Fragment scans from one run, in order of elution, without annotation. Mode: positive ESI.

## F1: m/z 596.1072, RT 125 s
MZ=137.022|INT=999;MZ=138.026|INT=133;MZ=215.068|INT=116;MZ=227.020|INT=102;MZ=243.062|INT=177
MZ=271.059|INT=128;MZ=289.071|INT=130;MZ=345.027|INT=133;MZ=376.053|INT=155;MZ=452.082|INT=422

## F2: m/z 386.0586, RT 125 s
MZ=137.024|INT=999;MZ=158.993|INT=172;MZ=211.996|INT=201;MZ=215.067|INT=240;MZ=227.032|INT=198
MZ=243.067|INT=163;MZ=271.054|INT=181;MZ=280.034|INT=150;MZ=333.035|INT=164;MZ=381.064|INT=291

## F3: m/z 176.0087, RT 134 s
MZ=77.990|INT=121;MZ=86.003|INT=223;MZ=87.994|INT=106;MZ=95.009|INT=999;MZ=95.996|INT=150
MZ=97.999|INT=108;MZ=104.013|INT=331;MZ=116.006|INT=441;MZ=125.011|INT=140;MZ=146.009|INT=104

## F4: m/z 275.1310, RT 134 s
MZ=79.021|INT=424;MZ=80.023|INT=111;MZ=91.052|INT=90;MZ=107.082|INT=125;MZ=116.002|INT=94
MZ=133.102|INT=597;MZ=135.116|INT=127;MZ=161.097|INT=167;MZ=179.105|INT=466;MZ=197.117|INT=999

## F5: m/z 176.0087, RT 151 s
MZ=86.001|INT=351;MZ=91.981|INT=84;MZ=95.009|INT=999;MZ=95.995|INT=82;MZ=97.995|INT=204
MZ=104.012|INT=391;MZ=116.004|INT=246;MZ=117.002|INT=82;MZ=117.997|INT=82;MZ=146.008|INT=147

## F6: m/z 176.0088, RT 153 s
MZ=86.003|INT=298;MZ=86.992|INT=256;MZ=89.012|INT=71;MZ=95.008|INT=999;MZ=96.000|INT=155
MZ=104.014|INT=553;MZ=106.999|INT=130;MZ=116.008|INT=170;MZ=125.009|INT=142;MZ=146.007|INT=94

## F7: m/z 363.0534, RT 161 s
MZ=77.032|INT=22;MZ=181.013|INT=408;MZ=182.013|INT=50;MZ=199.026|INT=142;MZ=213.005|INT=24
MZ=227.989|INT=28;MZ=255.073|INT=67;MZ=283.063|INT=999;MZ=284.028|INT=35;MZ=284.066|INT=175

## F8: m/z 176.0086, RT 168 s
MZ=76.999|INT=74;MZ=86.002|INT=169;MZ=86.991|INT=49;MZ=95.009|INT=999;MZ=97.996|INT=46
MZ=104.015|INT=446;MZ=116.004|INT=286;MZ=117.997|INT=54;MZ=125.011|INT=236;MZ=145.999|INT=66

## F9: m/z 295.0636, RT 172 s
MZ=79.022|INT=131;MZ=146.035|INT=86;MZ=161.061|INT=134;MZ=162.061|INT=46;MZ=174.031|INT=385
MZ=185.025|INT=101;MZ=202.026|INT=535;MZ=203.030|INT=60;MZ=217.051|INT=999;MZ=218.054|INT=138

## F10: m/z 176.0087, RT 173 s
MZ=86.004|INT=345;MZ=86.994|INT=127;MZ=95.009|INT=999;MZ=96.007|INT=117;MZ=104.014|INT=514
MZ=113.017|INT=55;MZ=116.005|INT=297;MZ=125.010|INT=72;MZ=129.006|INT=49;MZ=146.008|INT=218

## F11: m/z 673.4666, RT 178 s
MZ=107.084|INT=51;MZ=121.062|INT=74;MZ=135.080|INT=49;MZ=259.206|INT=56;MZ=283.210|INT=75
MZ=301.216|INT=219;MZ=319.227|INT=482;MZ=320.234|INT=102;MZ=337.237|INT=999;MZ=338.241|INT=104

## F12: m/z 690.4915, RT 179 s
MZ=123.081|INT=62;MZ=135.081|INT=55;MZ=199.147|INT=55;MZ=203.143|INT=113;MZ=259.206|INT=65
MZ=283.202|INT=76;MZ=301.220|INT=179;MZ=319.230|INT=380;MZ=337.239|INT=999;MZ=338.242|INT=285

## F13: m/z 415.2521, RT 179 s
MZ=107.084|INT=115;MZ=109.099|INT=122;MZ=121.065|INT=210;MZ=145.099|INT=96;MZ=149.098|INT=95
MZ=161.095|INT=98;MZ=301.217|INT=221;MZ=319.225|INT=648;MZ=320.230|INT=152;MZ=337.237|INT=999

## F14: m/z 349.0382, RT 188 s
MZ=140.009|INT=27;MZ=168.006|INT=114;MZ=179.050|INT=40;MZ=186.018|INT=56;MZ=241.054|INT=47
MZ=242.063|INT=44;MZ=269.045|INT=29;MZ=270.055|INT=999;MZ=271.059|INT=177;MZ=349.041|INT=64

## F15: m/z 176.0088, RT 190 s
MZ=85.950|INT=59;MZ=86.003|INT=400;MZ=95.009|INT=999;MZ=102.920|INT=55;MZ=102.962|INT=53
MZ=104.013|INT=614;MZ=116.006|INT=358;MZ=117.009|INT=101;MZ=125.012|INT=193;MZ=146.008|INT=172

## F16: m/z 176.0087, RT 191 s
MZ=76.998|INT=88;MZ=86.004|INT=379;MZ=87.000|INT=109;MZ=95.010|INT=999;MZ=96.000|INT=132
MZ=104.016|INT=452;MZ=107.001|INT=79;MZ=116.005|INT=170;MZ=118.001|INT=80;MZ=125.007|INT=98

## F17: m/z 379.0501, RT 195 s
MZ=154.997|INT=365;MZ=182.993|INT=248;MZ=197.055|INT=108;MZ=198.016|INT=72;MZ=201.001|INT=131
MZ=257.044|INT=168;MZ=282.054|INT=577;MZ=285.038|INT=999;MZ=286.046|INT=108;MZ=300.062|INT=875

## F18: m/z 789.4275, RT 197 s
MZ=357.173|INT=267;MZ=375.187|INT=828;MZ=376.189|INT=125;MZ=393.196|INT=999;MZ=394.198|INT=165
MZ=411.208|INT=586;MZ=453.199|INT=361;MZ=471.213|INT=162;MZ=711.418|INT=790;MZ=712.423|INT=322

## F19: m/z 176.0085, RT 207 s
MZ=77.000|INT=65;MZ=86.004|INT=242;MZ=86.992|INT=110;MZ=95.009|INT=999;MZ=95.996|INT=137
MZ=104.014|INT=348;MZ=112.998|INT=48;MZ=116.005|INT=330;MZ=125.011|INT=171;MZ=146.006|INT=62

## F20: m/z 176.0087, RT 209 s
MZ=77.983|INT=137;MZ=86.002|INT=999;MZ=86.991|INT=290;MZ=95.007|INT=552;MZ=96.004|INT=419
MZ=104.013|INT=346;MZ=116.000|INT=156;MZ=116.992|INT=188;MZ=124.077|INT=109;MZ=146.009|INT=184

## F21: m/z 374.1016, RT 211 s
MZ=77.037|INT=45;MZ=105.034|INT=999;MZ=106.042|INT=61;MZ=169.809|INT=29;MZ=225.055|INT=39
MZ=253.050|INT=51;MZ=254.031|INT=32;MZ=356.091|INT=739;MZ=357.095|INT=110;MZ=374.102|INT=145

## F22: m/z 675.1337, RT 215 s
MZ=260.066|INT=162;MZ=271.061|INT=119;MZ=287.056|INT=433;MZ=288.064|INT=197;MZ=316.054|INT=146
MZ=317.067|INT=682;MZ=331.080|INT=386;MZ=359.077|INT=376;MZ=360.087|INT=165;MZ=675.134|INT=999

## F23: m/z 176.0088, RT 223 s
MZ=86.004|INT=498;MZ=86.994|INT=157;MZ=95.009|INT=999;MZ=96.005|INT=108;MZ=97.090|INT=74
MZ=104.014|INT=438;MZ=116.005|INT=118;MZ=120.965|INT=76;MZ=125.010|INT=320;MZ=146.009|INT=145

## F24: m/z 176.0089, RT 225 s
MZ=78.002|INT=128;MZ=79.937|INT=112;MZ=80.012|INT=108;MZ=86.003|INT=576;MZ=86.995|INT=294
MZ=95.009|INT=973;MZ=96.000|INT=373;MZ=104.014|INT=999;MZ=105.006|INT=152;MZ=116.005|INT=570

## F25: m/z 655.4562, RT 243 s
MZ=121.066|INT=167;MZ=135.080|INT=151;MZ=147.081|INT=128;MZ=175.114|INT=159;MZ=203.150|INT=120
MZ=301.215|INT=284;MZ=319.230|INT=129;MZ=337.242|INT=145;MZ=561.409|INT=133;MZ=655.460|INT=999

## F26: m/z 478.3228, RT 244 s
MZ=285.137|INT=22;MZ=329.202|INT=28;MZ=390.198|INT=22;MZ=405.229|INT=30;MZ=434.264|INT=223
MZ=435.267|INT=85;MZ=448.276|INT=33;MZ=449.290|INT=49;MZ=450.290|INT=25;MZ=478.328|INT=999

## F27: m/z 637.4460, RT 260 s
MZ=105.068|INT=441;MZ=133.100|INT=381;MZ=135.079|INT=296;MZ=145.103|INT=999;MZ=185.132|INT=416
MZ=283.205|INT=416;MZ=301.217|INT=891;MZ=319.228|INT=560;MZ=619.445|INT=371;MZ=637.445|INT=570

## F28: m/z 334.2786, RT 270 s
MZ=79.020|INT=298;MZ=102.091|INT=26;MZ=256.265|INT=999;MZ=257.269|INT=138

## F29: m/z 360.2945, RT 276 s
MZ=78.970|INT=62;MZ=79.020|INT=999;MZ=86.073|INT=95;MZ=97.097|INT=76;MZ=111.118|INT=63
MZ=149.131|INT=76;MZ=247.237|INT=78;MZ=265.250|INT=93;MZ=282.278|INT=350;MZ=283.282|INT=122

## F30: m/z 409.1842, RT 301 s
MZ=86.097|INT=36;MZ=116.054|INT=416;MZ=128.146|INT=28;MZ=129.147|INT=24;MZ=148.024|INT=35
MZ=162.042|INT=33;MZ=172.116|INT=999;MZ=173.118|INT=117;MZ=204.089|INT=367;MZ=205.095|INT=40

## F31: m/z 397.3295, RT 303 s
MZ=79.054|INT=74;MZ=111.080|INT=67;MZ=182.102|INT=72;MZ=310.349|INT=74;MZ=310.860|INT=69
MZ=338.209|INT=91;MZ=356.369|INT=82;MZ=356.399|INT=216;MZ=357.393|INT=115;MZ=397.331|INT=999

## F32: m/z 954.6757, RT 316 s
MZ=87.046|INT=36;MZ=171.063|INT=32;MZ=254.887|INT=61;MZ=330.072|INT=38;MZ=480.552|INT=36
MZ=633.096|INT=46;MZ=657.377|INT=46;MZ=773.426|INT=31;MZ=951.972|INT=34;MZ=954.675|INT=999

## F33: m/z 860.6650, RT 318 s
MZ=81.070|INT=95;MZ=89.058|INT=332;MZ=95.087|INT=316;MZ=133.087|INT=260;MZ=141.165|INT=182
MZ=261.263|INT=95;MZ=284.293|INT=999;MZ=397.383|INT=513;MZ=398.392|INT=198;MZ=860.674|INT=807

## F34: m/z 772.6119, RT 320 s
MZ=73.066|INT=128;MZ=85.098|INT=181;MZ=89.033|INT=130;MZ=89.061|INT=611;MZ=133.088|INT=253
MZ=177.112|INT=171;MZ=393.342|INT=113;MZ=529.043|INT=122;MZ=645.375|INT=141;MZ=772.617|INT=999

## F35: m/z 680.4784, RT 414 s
MZ=327.080|INT=190;MZ=383.141|INT=381;MZ=439.204|INT=510;MZ=495.268|INT=959;MZ=496.271|INT=226
MZ=551.328|INT=532;MZ=607.391|INT=674;MZ=608.402|INT=176;MZ=663.456|INT=999;MZ=664.460|INT=338

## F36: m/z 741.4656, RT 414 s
MZ=327.078|INT=138;MZ=383.144|INT=283;MZ=439.203|INT=509;MZ=495.267|INT=971;MZ=496.269|INT=275
MZ=551.327|INT=398;MZ=607.393|INT=575;MZ=608.392|INT=197;MZ=663.456|INT=999;MZ=664.462|INT=280

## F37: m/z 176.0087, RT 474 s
MZ=76.998|INT=148;MZ=86.004|INT=365;MZ=86.992|INT=71;MZ=95.009|INT=999;MZ=96.001|INT=91
MZ=104.014|INT=461;MZ=107.002|INT=89;MZ=116.006|INT=429;MZ=125.012|INT=218;MZ=146.008|INT=130

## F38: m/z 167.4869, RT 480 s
MZ=79.004|INT=150;MZ=100.001|INT=999;MZ=101.003|INT=304;MZ=101.998|INT=208;MZ=108.017|INT=331
MZ=109.005|INT=378;MZ=110.999|INT=214;MZ=138.016|INT=151;MZ=138.987|INT=139;MZ=155.023|INT=136

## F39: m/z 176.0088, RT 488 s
MZ=77.001|INT=65;MZ=86.004|INT=250;MZ=87.928|INT=28;MZ=95.009|INT=999;MZ=97.001|INT=35
MZ=104.013|INT=405;MZ=116.006|INT=280;MZ=125.010|INT=66;MZ=146.009|INT=105;MZ=147.002|INT=28

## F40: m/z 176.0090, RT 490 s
MZ=76.999|INT=91;MZ=86.004|INT=461;MZ=86.992|INT=111;MZ=95.009|INT=999;MZ=96.009|INT=88
MZ=104.015|INT=477;MZ=107.000|INT=42;MZ=116.005|INT=265;MZ=125.011|INT=90;MZ=146.008|INT=70

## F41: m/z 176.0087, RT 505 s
MZ=79.022|INT=64;MZ=86.003|INT=474;MZ=95.009|INT=999;MZ=98.995|INT=67;MZ=104.013|INT=437
MZ=115.948|INT=54;MZ=115.989|INT=66;MZ=116.006|INT=207;MZ=116.993|INT=82;MZ=125.012|INT=96

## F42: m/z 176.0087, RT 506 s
MZ=77.986|INT=98;MZ=86.003|INT=227;MZ=86.992|INT=97;MZ=95.008|INT=981;MZ=96.004|INT=351
MZ=104.013|INT=546;MZ=107.001|INT=137;MZ=116.006|INT=999;MZ=125.010|INT=207;MZ=146.008|INT=202

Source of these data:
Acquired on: Maxis II HD Bruker q-TOF
Preparation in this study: Pooled pure compounds per plate column, analysed by LC-ESI-MS/MS on a Maxis II HD Bruker q-TOF in positive mode with one LC method.
Run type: standard
Material: cyclohexane-1,2,3,4,5,6-hexol
Dataset: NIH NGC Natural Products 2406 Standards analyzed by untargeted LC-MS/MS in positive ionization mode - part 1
